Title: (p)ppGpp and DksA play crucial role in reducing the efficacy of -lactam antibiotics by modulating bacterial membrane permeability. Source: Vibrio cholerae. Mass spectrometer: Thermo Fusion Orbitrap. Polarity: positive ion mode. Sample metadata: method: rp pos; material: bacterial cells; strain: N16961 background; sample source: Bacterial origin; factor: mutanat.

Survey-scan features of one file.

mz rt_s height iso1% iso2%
245.186 405 5.7e5 14 -
541.280 407 2.2e5 56 -
615.310 407 8.3e4 104 -
328.223 407 5.1e4 19 -
745.386 409 1.1e5 76 -
518.282 419 6.4e4 22 -
359.229 419 5.2e4 - -
474.584 421 8.1e4 69 -
238.099 421 6.2e4 - -
563.273 423 9.9e4 94 -
377.146 428 1.9e5 15 -
501.253 428 9.5e4 85 -
399.128 428 5.4e4 - -
332.218 430 1.3e5 16 -
609.312 432 7.8e4 - -
573.793 432 7.3e4 74 -
507.607 432 7.0e4 - -
360.213 433 9.5e4 - -
318.181 433 5.7e4 - -
443.766 435 1.9e5 44 -
236.678 435 5.4e4 - -
279.170 437 5.6e4 - -
374.229 439 5.6e4 - -
590.268 440 1.8e5 65 -
221.154 440 9.3e4 - -
681.348 440 5.4e4 - -
330.239 446 6.3e4 16 -
239.089 448 2.1e5 - -
714.858 448 8.2e4 66 -
631.330 448 7.3e4 - -
217.107 449 1.1e5 - -
481.262 449 5.3e4 - -
241.068 455 2.2e5 - -
550.823 455 1.4e5 34 -
670.875 455 1.1e5 64 -
236.113 455 8.7e4 - -
159.065 455 6.9e4 - -
520.333 458 7.3e4 - -
605.815 458 5.2e4 71 -
182.190 460 6.7e4 - -
87.081 462 1.1e5 - -
614.814 465 8.7e4 68 -
564.359 467 6.2e4 - -
569.314 467 5.5e4 - -
111.081 469 1.3e5 10 -
875.436 469 7.3e4 45 -
199.094 471 1.4e5 10 -
674.859 472 8.1e4 82 -
344.254 472 6.2e4 - -
630.382 474 7.4e4 - -
558.802 478 6.9e4 63 -
347.204 483 5.9e4 - -
487.219 485 2.0e6 26 4
321.131 487 4.6e5 15 -
288.253 487 6.3e4 - -
218.212 488 1.3e6 13 -
299.149 488 8.9e4 - -
142.123 492 7.6e4 - -
262.238 494 1.9e5 - -
103.075 494 9.3e4 6 -
185.115 495 1.1e6 9 -
163.133 495 4.7e5 8 -
107.070 495 7.9e4 - -
304.248 495 6.1e4 18 -
223.130 497 1.1e5 11 -
211.094 501 1.3e5 - -
217.047 506 9.7e4 - -
729.898 506 8.2e4 - -
163.039 506 5.9e4 - -
197.078 508 8.4e4 - -
163.075 510 6.2e4 - -
239.198 517 7.4e5 - -
150.969 517 1.1e5 - -
118.979 519 7.7e4 - -
83.086 519 5.7e4 10 -
132.958 520 2.7e5 - -
213.110 522 7.5e6 9 -
191.128 522 2.9e6 11 -
73.029 522 6.1e5 3 -
208.154 522 5.0e5 11 -
423.235 522 2.5e5 - -
135.065 522 1.7e5 - -
275.080 522 1.6e5 - -
291.053 522 1.1e5 - -
229.084 522 9.2e4 - -
259.103 522 5.2e4 - -
211.133 524 1.7e6 13 -
233.115 524 1.1e6 13 -
759.183 524 1.3e5 37 9
271.094 526 1.8e5 15 -
164.984 526 1.2e5 - -
249.112 526 9.7e4 18 -
266.139 526 6.6e4 - -
257.136 527 1.2e5 - -
246.243 533 4.0e6 15 -
117.091 533 1.3e5 6 -
237.110 533 1.2e5 - -
211.169 533 6.1e4 - -
288.253 533 5.1e4 - -
290.269 534 5.1e5 17 -
244.227 534 6.5e4 - -
750.188 536 2.9e5 45 -
227.125 536 1.3e5 - -
772.170 536 1.0e5 50 -
202.217 538 1.4e5 - -
193.159 538 1.2e5 - -
233.151 538 1.2e5 15 -
207.099 538 7.2e4 - -
431.189 538 5.6e4 - -
240.201 540 1.0e5 - -
136.073 540 5.5e4 - -
335.254 542 6.2e4 17 -
275.089 542 5.6e4 - -
162.076 547 3.4e5 7 -
283.224 547 2.0e5 - -
233.151 547 1.4e5 - -
309.204 547 9.3e4 - -
245.079 549 8.4e5 14 -
223.097 549 2.6e5 - -
177.055 549 2.5e5 - -
193.159 549 1.8e5 - -
297.240 550 3.7e5 17 -
149.023 550 7.5e4 - -
268.154 552 4.3e5 - -
273.110 552 3.6e5 15 -
213.146 552 1.2e5 - -
274.201 552 1.1e5 - -
191.107 552 7.4e4 - -
301.105 554 1.1e5 - -
283.154 554 5.9e4 - -
228.196 556 9.1e5 15 -
277.141 556 6.9e5 - -
255.159 556 6.6e5 16 -
282.204 556 6.4e5 16 -
272.186 556 3.0e5 - -
250.178 556 1.9e5 - -
158.154 558 7.9e5 - -
180.136 558 1.9e5 - -
193.120 558 1.5e5 - -
247.130 558 1.5e5 15 -
171.138 558 9.9e4 - -
409.162 559 6.6e5 - -
404.207 559 5.8e5 - -
387.180 559 3.3e5 - -
195.138 559 8.3e4 - -
482.324 561 1.6e5 24 -
101.003 561 6.7e4 - -
321.131 561 5.1e4 - -
275.278 563 6.4e6 - -
318.300 563 4.8e6 19 -
353.640 563 3.1e5 - -
706.272 563 1.9e5 40 -
235.169 563 8.9e4 - -
221.154 563 6.8e4 - -
179.107 563 6.6e4 - -
256.264 563 5.6e4 - -
649.526 565 1.7e6 - -
244.264 565 9.5e4 - -
376.260 566 5.0e7 22 2
398.242 566 1.7e7 24 2
393.286 566 1.4e7 22 -
773.494 566 9.8e6 46 12
768.538 566 4.6e6 48 -
230.248 566 2.4e6 16 -
605.500 566 7.5e5 - -
421.317 566 7.2e5 - -
476.184 566 5.4e5 23 -
460.212 566 4.9e5 22 -
449.349 566 4.5e5 - -
537.328 566 4.3e5 31 -
444.234 566 3.1e5 - -
414.215 566 2.0e5 - -
483.219 566 8.7e4 - -
672.492 566 8.6e4 - -
316.285 566 5.8e4 - -
463.328 568 9.2e4 41 -
225.196 568 6.3e4 - -
437.193 570 9.1e5 24 -
241.141 570 6.7e5 12 -
415.211 570 6.4e5 - -
432.238 570 3.8e5 27 -
219.159 570 2.2e5 - -
576.280 570 1.0e5 - -
186.222 570 5.5e4 - -
173.154 570 5.1e4 - -
311.185 572 3.4e5 - -
251.128 572 2.6e5 - -
333.167 572 2.4e5 - -
273.110 572 2.3e5 - -
277.180 572 1.6e5 - -
415.317 572 6.8e4 - -
317.172 573 3.7e5 19 -
583.255 573 2.3e5 32 -
449.149 573 1.8e5 - -
297.240 575 3.3e5 - -
288.290 575 3.0e5 17 6
295.190 575 2.3e5 - -
410.221 575 2.3e5 - -
283.224 575 1.8e5 - -
427.247 575 1.6e5 - -
79.021 575 1.5e5 - -
213.110 575 1.4e5 10 -
286.310 575 9.6e4 - -
217.122 575 6.1e4 - -
201.125 575 6.0e4 - -
371.316 575 5.8e4 22 -
304.300 577 9.2e6 22 -
244.264 577 7.9e4 - -
170.096 577 5.6e4 - -
437.194 580 4.7e6 27 4
432.238 580 4.5e6 26 4
415.212 580 3.6e6 27 3
149.096 580 5.1e5 - -
576.280 580 4.7e5 32 -
460.269 580 3.0e5 27 -
249.185 580 2.4e5 - -
453.167 580 1.7e5 - -
502.280 580 1.0e5 31 -
548.285 580 7.6e4 - -
119.086 580 6.9e4 - -
195.102 582 1.3e5 - -
181.159 582 9.7e4 - -
299.162 582 6.0e4 - -
239.162 584 1.7e5 16 -
244.227 584 1.6e5 - -
233.154 584 1.2e5 - -
302.305 586 3.2e7 19 2
346.332 586 2.3e6 21 -
369.311 586 3.6e5 - -
324.287 586 2.6e5 - -
300.290 586 2.1e5 - -
293.175 586 1.6e5 - -
315.157 586 1.3e5 - -
387.193 586 1.1e5 - -
688.491 586 5.3e4 - -
258.279 588 6.2e6 17 -
256.300 588 1.3e5 - -
228.196 588 8.0e4 - -
101.003 588 7.4e4 - -
286.274 588 5.6e4 - -
251.126 588 5.6e4 - -
392.254 589 5.0e5 - -
414.236 589 4.9e5 - -
179.143 589 2.2e5 - -
673.486 589 6.5e4 - -
343.296 591 8.5e5 - -
851.398 591 2.1e5 - -
846.442 591 1.5e5 - -
243.136 593 9.1e4 - -
221.154 593 6.1e4 - -
185.115 593 5.2e4 - -
316.321 595 7.8e5 22 -
199.169 595 5.6e5 13 -
221.151 595 4.7e5 - -
181.159 595 1.9e5 - -
261.146 595 1.8e5 - -
369.750 595 6.1e4 - -
512.504 596 3.8e6 35 6
332.331 596 2.8e6 25 -
738.504 596 4.7e5 - -
203.143 596 3.6e5 15 -
225.125 596 1.3e5 - -
372.274 596 8.7e4 - -
378.240 596 6.1e4 - -
760.486 596 5.9e4 - -
287.201 596 5.2e4 - -
296.222 598 1.6e5 - -
251.164 598 1.6e5 - -
215.141 598 1.2e5 - -
272.295 598 7.9e4 - -
379.282 598 5.2e4 - -
277.180 600 3.2e5 21 -
413.337 600 2.0e5 - -
299.162 600 8.1e4 - -
235.169 602 5.9e5 17 -
739.508 602 2.1e5 - -
354.337 602 1.5e5 - -
326.378 602 1.4e5 - -
377.738 602 1.4e5 - -
221.117 602 5.2e4 - -
330.337 603 7.0e7 21 2
374.363 603 5.9e6 22 2
716.523 603 4.3e6 43 -
352.319 603 5.1e5 23 -
193.159 603 3.4e5 15 -
272.258 603 8.7e4 - -
385.725 603 7.4e4 33 -
249.185 605 1.2e5 - -
424.246 605 9.3e4 - -
342.373 605 5.4e4 - -
510.415 605 5.3e4 - -
286.311 607 5.3e6 20 -
300.326 607 2.0e5 - -
328.321 607 1.6e5 - -
284.331 607 1.0e5 - -
337.235 607 1.0e5 - -
269.211 607 5.4e4 - -
298.274 609 1.3e6 19 -
200.201 609 4.7e5 - -
550.447 609 4.5e5 - -
270.316 609 1.3e5 - -
634.444 609 1.0e5 37 -
356.353 611 7.2e6 24 3
304.300 611 4.6e5 22 -
400.379 611 4.6e5 26 -
242.284 611 3.0e5 - -
267.172 611 2.0e5 - -
298.310 611 1.7e5 18 -
74.097 611 1.2e5 - -
394.329 611 8.2e4 - -
256.300 611 6.6e4 - -
468.272 611 5.6e4 - -
191.143 611 5.5e4 - -
372.347 612 2.6e5 24 -
388.342 612 2.0e5 27 -
678.507 612 7.6e4 39 -
215.125 612 6.2e4 - -
344.316 614 4.6e6 - -
301.141 614 1.9e6 17 -
279.159 614 1.7e6 17 -
312.326 614 4.4e5 23 -
149.023 614 2.3e5 - -
311.126 614 1.6e5 - -
205.086 614 1.5e5 - -
324.217 614 6.6e4 - -
163.039 614 5.2e4 - -
412.379 614 5.1e4 - -
534.452 616 2.1e5 - -
367.282 618 3.9e5 21 -
371.327 618 3.6e5 23 -
272.222 618 1.9e5 - -
345.300 618 8.3e4 - -
293.209 618 7.6e4 - -
362.327 618 7.6e4 - -
271.227 618 7.4e4 - -
766.560 618 6.2e4 46 -
321.150 619 1.4e5 14 -
764.543 619 1.3e5 42 -
343.131 619 9.4e4 - -
271.169 621 1.5e5 - -
270.279 621 8.6e4 - -
228.196 621 5.8e4 - -
426.262 623 1.6e6 19 3
575.503 623 2.5e5 41 -
747.517 623 1.8e5 40 -
297.204 623 1.4e5 - -
577.520 623 1.4e5 41 -
448.243 623 1.1e5 - -
662.475 623 8.4e4 - -
466.535 623 6.1e4 38 -
285.242 623 5.7e4 24 -
358.368 625 2.8e7 23 3
718.538 625 3.4e6 43 10
402.394 625 3.2e6 26 -
740.520 625 2.5e5 45 11
769.499 625 1.9e5 48 -
771.516 625 9.8e4 - -
749.534 625 8.1e4 - -
758.569 625 5.5e4 44 -
680.486 626 5.9e5 41 9
472.363 626 1.6e5 - -
255.157 626 9.0e4 - -
372.384 626 7.9e4 52 -
530.388 626 6.9e4 - -
428.410 626 6.8e4 - -
647.465 626 6.6e4 39 -
221.190 626 6.4e4 - -
702.468 626 5.6e4 46 -
314.342 628 1.2e6 - -
712.489 628 3.0e5 40 -
315.157 628 1.6e5 - -
293.175 628 1.4e5 - -
378.746 628 1.1e5 46 -
663.454 628 1.0e5 - -
704.486 628 8.1e4 40 -
693.514 628 6.4e4 - -
205.159 630 5.3e5 13 -
298.347 630 2.7e5 18 -
364.731 630 1.3e5 42 -
328.321 630 1.1e5 - -
123.081 630 1.1e5 - -
284.331 630 5.1e4 - -
452.277 632 6.4e6 24 3
384.347 632 2.2e6 24 3
474.259 632 4.0e5 24 -
270.316 632 3.5e5 18 -
789.669 632 6.0e4 - -
545.416 632 5.8e4 - -
356.742 632 5.2e4 52 -
395.277 632 5.1e4 - -
406.329 634 7.7e5 24 3
338.342 634 7.6e5 23 2
416.373 634 1.6e5 26 -
493.314 634 9.8e4 - -
488.358 634 7.6e4 - -
449.287 634 7.5e4 - -
321.240 634 6.0e4 19 -
372.347 635 3.2e6 24 -
543.400 635 7.3e5 31 -
486.379 635 4.1e5 28 -
